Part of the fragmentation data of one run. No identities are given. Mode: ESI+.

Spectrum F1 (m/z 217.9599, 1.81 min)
# peak_mz	intensity
194.9433	100
217.9601	15
84.9600	8
212.9549	8
172.9522	7

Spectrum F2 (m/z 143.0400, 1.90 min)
# peak_mz	intensity
84.9598	100
120.0235	80
79.0180	32
102.9702	20
88.0232	19
97.0076	15
120.9808	8
102.0129	7
72.9373	6
113.9635	5

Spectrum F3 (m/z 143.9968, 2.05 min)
# peak_mz	intensity
84.9598	100
122.0191	75
120.0235	37
102.9702	20
97.0076	11
79.0180	10
121.9660	7
120.9808	7
88.0231	5

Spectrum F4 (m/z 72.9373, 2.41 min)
# peak_mz	intensity
72.9373	100
55.0547	95
57.0577	25
55.9348	14
56.0580	6

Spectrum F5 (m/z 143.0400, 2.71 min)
# peak_mz	intensity
120.0236	100
84.9598	99
102.9702	20
79.0181	20
97.0076	18
88.0232	12
102.0130	8
120.9808	7
72.9374	6
113.9637	5

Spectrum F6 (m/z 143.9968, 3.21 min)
# peak_mz	intensity
84.9598	100
122.0192	92
120.0236	51
102.9702	21
97.0076	17
121.9661	10
79.0180	8
120.9808	7
88.0232	5
102.0130	4

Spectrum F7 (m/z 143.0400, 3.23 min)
# peak_mz	intensity
120.0236	100
84.9598	90
79.0180	62
88.0232	33
97.0076	19
102.9702	18
70.0128	9
102.0130	8
120.9807	6
56.9653	6

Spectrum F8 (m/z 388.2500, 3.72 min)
# peak_mz	intensity
89.0597	100
133.0858	79
371.2284	20
177.1123	18
134.0888	4
236.9508	4
192.0618	4

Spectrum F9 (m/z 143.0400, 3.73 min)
# peak_mz	intensity
120.0235	100
79.0180	83
84.9597	70
88.0231	47
97.0075	20
102.9702	13
70.0128	13
102.0129	7
56.9652	7
120.9807	4

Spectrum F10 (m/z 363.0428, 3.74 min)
# peak_mz	intensity
353.0586	100
363.0437	60
335.0485	35
208.0391	33
323.0549	15
84.9598	8
226.0510	7
232.9283	6
354.0629	5
317.0381	5

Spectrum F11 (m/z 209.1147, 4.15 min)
# peak_mz	intensity
84.9597	100
209.1146	57
143.9967	24
102.9701	17
125.9859	14
145.0003	10
85.9630	9
120.9808	6
186.9650	5
86.9557	5

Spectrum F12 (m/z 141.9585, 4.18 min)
# peak_mz	intensity
79.0180	100
120.0234	56
88.0231	55
70.0128	16
97.0075	10
56.9652	8
113.9636	7
72.9373	6
118.9682	5
60.9581	4

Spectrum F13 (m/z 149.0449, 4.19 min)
# peak_mz	intensity
122.0191	100
130.9663	52
125.9608	46
107.9504	36
149.0440	33
99.0033	25
89.9399	24
97.0074	19
132.0033	11
71.9296	9

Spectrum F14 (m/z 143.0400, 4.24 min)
# peak_mz	intensity
79.0180	100
120.0235	64
88.0231	52
84.9597	37
70.0128	19
97.0075	13
56.9652	9
102.9701	7
102.0129	5
60.9580	4

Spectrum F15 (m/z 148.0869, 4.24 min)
# peak_mz	intensity
148.0867	100
97.0076	74
125.9610	49
130.9660	41
88.9526	40
107.9503	39
89.9399	25
120.0236	25
130.0079	20
124.0147	8

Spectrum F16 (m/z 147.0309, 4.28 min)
# peak_mz	intensity
124.0148	100
123.9642	77
97.0075	26
122.0190	24
123.0228	17
64.9275	14
142.0253	13
88.9527	12
128.9505	10
105.9538	9

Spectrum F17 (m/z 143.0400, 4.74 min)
# peak_mz	intensity
79.0180	100
88.0231	48
120.0235	37
84.9597	19
70.0128	19
56.9652	9
97.0075	7

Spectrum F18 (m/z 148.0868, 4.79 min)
# peak_mz	intensity
148.0866	100
97.0075	33
130.9663	24
88.9525	21
107.9504	18
124.0147	14
125.9609	14
120.0234	13
130.0078	8
89.9398	6

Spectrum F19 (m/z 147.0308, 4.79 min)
# peak_mz	intensity
124.0148	100
123.9643	76
122.0191	21
97.0076	17
142.0255	15
123.0231	13
64.9276	13
88.9526	9
64.9551	9
147.0309	8

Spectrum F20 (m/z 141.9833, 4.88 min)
# peak_mz	intensity
79.0180	100
122.0191	86
88.0231	47
84.9597	44
120.0235	32
70.0128	17
97.0075	13
56.9652	13
121.9661	11
102.9701	9

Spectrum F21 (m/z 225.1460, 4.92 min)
# peak_mz	intensity
84.9598	100
162.0074	94
225.1461	81
160.9868	62
101.9498	59
143.9965	46
137.9709	31
119.9612	17
178.9972	10
180.0179	10

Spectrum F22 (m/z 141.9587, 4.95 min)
# peak_mz	intensity
79.0180	100
88.0231	50
120.0235	27
70.0128	18
56.9652	8
97.0076	5
60.9580	5
118.9673	4

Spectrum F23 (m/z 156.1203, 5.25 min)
# peak_mz	intensity
105.0730	100
115.9639	43
133.1042	23
56.9652	23
133.9745	14
74.9377	14
77.0419	12
72.9373	7
113.9635	7
93.0366	7

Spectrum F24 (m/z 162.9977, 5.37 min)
# peak_mz	intensity
100.0242	100
140.0297	56
139.9821	36
118.0348	33
82.0139	18
145.0646	15
116.9659	13
123.0402	10
117.0700	9
80.9452	6

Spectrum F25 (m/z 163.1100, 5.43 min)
# peak_mz	intensity
100.0242	100
118.0347	35
140.0296	26
139.9821	17
163.1115	16
82.0138	15
105.0334	14
123.0402	8
116.9658	7
141.0509	4

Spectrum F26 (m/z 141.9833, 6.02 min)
# peak_mz	intensity
79.0180	100
88.0231	49
70.0128	21
56.9652	9
120.0235	8
118.9673	7

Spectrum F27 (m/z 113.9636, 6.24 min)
# peak_mz	intensity
71.0293	100
72.9373	50
80.0345	21
90.9476	18
113.9636	8
100.0241	5

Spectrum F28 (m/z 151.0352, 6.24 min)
# peak_mz	intensity
111.9682	100
71.9521	64
70.9420	57
129.9788	46
88.0042	42
70.9581	37
89.0020	29
71.9405	26
112.9665	25
97.0095	24

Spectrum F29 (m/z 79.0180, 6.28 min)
# peak_mz	intensity
79.0213	100
63.9981	73
61.0110	28
62.0189	7
56.9652	4
62.9902	3

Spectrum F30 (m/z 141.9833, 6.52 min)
# peak_mz	intensity
79.0180	100
88.0231	46
70.0128	20
56.9652	9
118.9673	8

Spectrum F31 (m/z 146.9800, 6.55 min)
# peak_mz	intensity
123.9643	100
124.0149	29
64.9276	17
105.9537	12
146.9802	10
122.0192	4

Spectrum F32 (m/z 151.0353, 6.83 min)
# peak_mz	intensity
88.0042	100
71.9521	78
111.9682	77
89.0019	70
97.0094	66
70.9581	51
70.9420	46
111.0201	36
98.0070	34
71.9405	31

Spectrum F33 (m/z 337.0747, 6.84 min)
# peak_mz	intensity
337.0729	100
232.9284	27
250.9376	13
214.9162	4
299.0611	4
84.9594	4
80.9477	2
327.1504	2
80.0293	2
204.9327	2

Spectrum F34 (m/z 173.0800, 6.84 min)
# peak_mz	intensity
150.0141	100
122.0191	62
173.0787	43
148.9769	37
149.9401	19
130.9662	17
149.9789	15
132.0036	13
125.9607	10
99.0032	10

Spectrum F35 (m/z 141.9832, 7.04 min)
# peak_mz	intensity
79.0179	100
88.0231	42
70.0128	22
56.9652	9
118.9672	6

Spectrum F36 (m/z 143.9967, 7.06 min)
# peak_mz	intensity
121.9660	100
122.0191	64
81.0144	25
62.9294	17
90.0195	15
103.9554	11
84.9597	5
97.0075	4

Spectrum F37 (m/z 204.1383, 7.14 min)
# peak_mz	intensity
204.1382	100
113.9636	35
131.9741	14
154.9901	4
189.1148	3
72.9372	2
139.9819	2
163.0977	2

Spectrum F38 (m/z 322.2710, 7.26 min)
# peak_mz	intensity
91.0541	100
322.2711	92
198.1273	42
276.8554	8
84.9598	7
118.8672	5
223.1618	5
70.9440	5
132.9455	5

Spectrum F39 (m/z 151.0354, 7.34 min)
# peak_mz	intensity
88.0042	100
89.0020	76
97.0095	57
98.0072	42
111.0201	39
71.9521	37
111.9683	32
100.0140	27
115.9639	26
112.0179	25

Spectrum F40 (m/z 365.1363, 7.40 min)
# peak_mz	intensity
365.1361	100
206.9283	14
224.9394	13
318.9249	5
188.9202	4
162.9966	3
76.9076	2

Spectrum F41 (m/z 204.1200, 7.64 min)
# peak_mz	intensity
113.9636	100
131.9742	44
154.9900	15
149.0234	8
72.9373	7
121.9568	5
112.9666	5
163.0982	5

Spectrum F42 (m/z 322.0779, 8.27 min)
# peak_mz	intensity
299.0609	100
300.0613	20
283.0304	13
281.0504	11
276.8539	10

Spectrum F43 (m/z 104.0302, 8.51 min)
# peak_mz	intensity
58.0655	100
62.9293	4
60.9580	4
59.0608	4

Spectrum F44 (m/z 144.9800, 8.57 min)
# peak_mz	intensity
121.9660	100
62.9294	16
144.9820	11
103.9555	11
120.9648	5

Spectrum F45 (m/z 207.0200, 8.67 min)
# peak_mz	intensity
115.9639	100
133.9744	33
184.0012	12
156.9904	10
165.9907	7
84.9596	4

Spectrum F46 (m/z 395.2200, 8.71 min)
# peak_mz	intensity
331.1772	100
189.0055	76
174.9903	62
173.0108	60
349.1889	59
116.9717	43
177.0055	42
158.9949	40
115.9639	37
116.9844	29

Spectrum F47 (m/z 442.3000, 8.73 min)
# peak_mz	intensity
107.0491	100
191.1064	38
163.1112	38
285.1474	23
229.0854	10
247.1686	9
90.9765	7
57.0703	7
216.0096	5
80.9478	5

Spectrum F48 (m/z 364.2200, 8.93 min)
# peak_mz	intensity
265.0965	100
251.0816	10
266.0993	9
80.9478	6
252.0899	6
57.0704	6
253.0973	5

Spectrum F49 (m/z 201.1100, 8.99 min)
# peak_mz	intensity
201.1137	100
119.9569	98
117.9594	63
137.9676	44
118.9597	40
135.9698	20
136.9696	19
114.9562	14
78.9306	12
177.9561	12

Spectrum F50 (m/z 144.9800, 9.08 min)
# peak_mz	intensity
121.9660	100
62.9294	18
103.9555	12
144.9820	11

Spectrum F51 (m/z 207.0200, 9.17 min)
# peak_mz	intensity
115.9639	100
133.9744	34
184.0012	13
156.9904	11
165.9907	8
116.9724	4

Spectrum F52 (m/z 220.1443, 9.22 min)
# peak_mz	intensity
156.9694	100
155.9332	47
138.9590	31
137.9226	23
113.9635	19
220.1452	15
179.9855	11
161.1072	8
155.9748	8
178.9493	7

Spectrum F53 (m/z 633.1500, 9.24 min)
# peak_mz	intensity
633.1511	100
91.0574	45
357.0672	24
358.0688	20
359.0622	19
287.0063	18
73.0471	16
301.0599	15
225.0619	13
223.0641	13

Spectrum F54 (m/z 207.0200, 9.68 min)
# peak_mz	intensity
115.9640	100
133.9745	34
184.0013	12
156.9905	11
165.9908	7

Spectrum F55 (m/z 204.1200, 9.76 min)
# peak_mz	intensity
113.9635	100
131.9741	53
154.9904	23
163.0977	20
187.0977	14
122.0710	10
121.0762	5
121.9568	5
162.1023	5

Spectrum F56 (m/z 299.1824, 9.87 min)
# peak_mz	intensity
299.1824	100
235.8963	6
90.9769	4
128.0831	3
207.0957	3

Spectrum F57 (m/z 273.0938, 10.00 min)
# peak_mz	intensity
273.0939	100
213.1136	6
64.0821	6

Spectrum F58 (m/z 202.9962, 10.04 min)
# peak_mz	intensity
121.0760	100
186.1027	100
162.1025	98
161.0815	70
117.9598	69
111.9680	68
175.0983	64
119.9570	58
121.0424	57
163.0858	53

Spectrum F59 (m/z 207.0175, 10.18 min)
# peak_mz	intensity
115.9641	100
133.9746	36
184.0014	13
156.9908	11
165.9909	7
165.1135	5

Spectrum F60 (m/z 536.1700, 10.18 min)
# peak_mz	intensity
299.0611	100
167.0554	47
91.0573	24
149.0448	18
300.0616	13
344.9763	11
73.0470	11
281.0503	10
239.0947	10
359.0284	8

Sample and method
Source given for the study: food fermentation metagenome
Mass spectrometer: Q Exactive
Preparation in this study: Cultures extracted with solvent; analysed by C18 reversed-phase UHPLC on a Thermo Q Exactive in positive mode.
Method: C18 RP-UHPLC positive, Q Exactive
Study: cheese cultures - Jan 2018
